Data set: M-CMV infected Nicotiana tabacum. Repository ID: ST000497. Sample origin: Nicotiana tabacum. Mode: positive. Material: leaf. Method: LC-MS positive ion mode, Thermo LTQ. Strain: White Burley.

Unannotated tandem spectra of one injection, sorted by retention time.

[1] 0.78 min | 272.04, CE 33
157.11:1 163.09:1 175.14:1 188.24:2 214.09:9 215.11:1 253.23:3 254.27:8 254.94:100

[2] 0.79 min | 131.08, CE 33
71.98:1 114.02:100 131.04:17

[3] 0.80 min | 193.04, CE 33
95.04:3 118.93:3 128.88:4 132.05:2 133.09:2 135.11:5 137.04:3 138.96:3 145.58:2 146.97:100 149.05:2 156.90:89 163.36:2 164.64:16 173.89:14 174.98:38 176.01:3 193.10:2

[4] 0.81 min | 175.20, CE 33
69.91:2 83.95:12 111.88:100 114.89:3 115.99:2 127.94:56 128.93:83 130.05:1 139.97:2 156.98:35 158.00:3

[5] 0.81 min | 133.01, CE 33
60.94:2 72.78:56 73.93:4 85.93:25 87.01:44 87.86:3 88.90:3 90.03:6 96.96:4 100.10:6 100.95:100 103.98:6 105.01:11 112.94:3 113.96:84 114.87:99 115.94:8 132.95:61

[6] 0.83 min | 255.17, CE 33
122.94:100

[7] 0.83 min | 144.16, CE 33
83.89:100 85.03:3 124.95:4 125.94:1 127.04:2 143.98:39

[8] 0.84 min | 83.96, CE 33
54.96:1 55.96:1 83.80:100

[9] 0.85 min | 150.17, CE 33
103.02:2 104.04:1 107.06:1 120.85:2 121.97:3 123.01:12 131.01:4 131.95:8 132.99:3 149.93:100

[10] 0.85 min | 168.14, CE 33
84.00:4 120.97:10 122.04:20 123.08:1 133.00:1 139.11:3 140.07:4 149.11:7 150.06:24 150.87:100 168.05:2

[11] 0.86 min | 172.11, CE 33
83.96:100 126.02:6 128.07:5 152.95:3 154.00:2 154.94:1

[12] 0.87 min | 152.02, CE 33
88.92:2 104.27:1 105.05:1 106.98:1 109.12:2 122.97:24 124.09:5 132.96:5 134.90:100 151.98:5

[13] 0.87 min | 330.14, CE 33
162.94:5 198.13:3 217.09:3 240.17:1 241.05:6 258.91:51 277.08:12 294.39:23 295.01:100 312.21:4 312.99:11

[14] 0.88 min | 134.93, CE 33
61.88:1 88.95:100 106.64:38 115.79:5 116.85:12 135.11:12

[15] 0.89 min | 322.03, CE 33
278.01:100

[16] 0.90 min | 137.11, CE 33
135.94:100 136.95:12

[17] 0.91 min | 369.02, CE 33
136.06:100 270.30:13 270.98:62 350.22:2

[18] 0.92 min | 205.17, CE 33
83.97:3 108.94:2 135.03:1 148.91:8 159.00:1 169.09:8 169.96:34 183.28:1 184.23:3 186.08:32 187.10:100 188.11:8

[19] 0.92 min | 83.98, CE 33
83.08:4 83.91:100

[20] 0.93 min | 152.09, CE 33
108.94:2 109.94:4 123.10:6 124.07:1 133.10:1 134.90:28 136.05:2 152.01:100

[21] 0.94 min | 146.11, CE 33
59.83:7 85.98:15 87.01:43 88.06:2 98.88:1 100.01:1 103.88:42 104.91:1 110.95:2 127.13:9 128.04:61 129.08:34 129.96:1 145.95:100

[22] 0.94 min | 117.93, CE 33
71.91:100 117.90:29

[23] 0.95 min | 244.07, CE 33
84.03:1 111.99:100

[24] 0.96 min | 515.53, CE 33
258.22:7 284.22:13 297.29:6 298.29:4 310.26:3 341.33:100 342.33:19 432.26:25 433.31:5 458.34:30 459.41:8 469.33:21 470.39:6 472.28:9 473.33:3 484.45:3 497.49:22 498.50:6

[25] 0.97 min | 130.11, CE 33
82.93:1 84.02:2 85.05:12 86.01:1 101.09:1 101.92:1 110.95:4 111.86:13 113.03:1 130.06:100

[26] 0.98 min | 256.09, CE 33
124.00:100

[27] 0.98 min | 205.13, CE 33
95.03:1 109.03:1 121.08:1 130.00:5 135.02:1 148.99:10 169.22:10 170.03:29 174.06:1 176.04:1 186.00:40 187.03:100 187.94:9

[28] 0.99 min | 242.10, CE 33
163.03:1 223.22:1 224.97:100

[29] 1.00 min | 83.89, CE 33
82.84:3 83.88:100

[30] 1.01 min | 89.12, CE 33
60.92:16 88.86:100
